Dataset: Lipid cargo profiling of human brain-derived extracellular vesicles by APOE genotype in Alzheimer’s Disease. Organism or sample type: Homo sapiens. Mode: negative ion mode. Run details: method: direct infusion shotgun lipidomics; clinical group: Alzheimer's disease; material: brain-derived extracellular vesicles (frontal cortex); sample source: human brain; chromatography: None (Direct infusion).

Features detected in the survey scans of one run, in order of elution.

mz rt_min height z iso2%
767.543 1.78 1.2e5 - -
806.532 1.78 1.1e5 - -
751.529 1.78 1.1e5 - -
891.925 1.78 1.1e5 - -
843.436 1.78 1.1e5 - -
737.493 1.78 1.1e5 - -
619.416 1.78 1.1e5 - -
898.510 1.78 1.1e5 - -
882.513 1.78 1.1e5 - -
844.536 1.78 1.1e5 - -
860.595 1.78 1.0e5 - -
889.581 1.78 9.7e4 - -
814.525 1.78 9.1e4 - -
868.952 1.78 9.0e4 - -
813.585 1.78 9.0e4 - -
729.564 1.78 9.0e4 - -
811.899 1.78 8.7e4 - -
800.510 1.78 8.7e4 - -
821.518 1.78 8.7e4 - -
841.932 1.78 8.2e4 - -
587.318 1.78 8.1e4 - -
840.534 1.78 7.9e4 - -
990.926 1.78 7.9e4 - -
810.440 1.78 7.0e4 - -
931.639 1.78 6.5e4 - -
760.443 1.79 1.1e5 - -
798.566 1.79 7.5e4 - -
761.517 1.81 2.0e5 - -
700.501 1.81 1.7e5 - -
853.580 1.81 1.4e5 - -
926.428 1.81 1.3e5 - -
901.628 1.81 1.3e5 - -
959.927 1.81 1.0e5 - -
800.934 1.81 9.6e4 - -
728.906 1.81 9.4e4 - -
591.952 1.81 8.4e4 - -
601.324 1.81 8.0e4 - -
837.624 1.81 7.2e4 - -
641.350 1.81 6.8e4 - -
737.510 1.81 6.4e4 - -
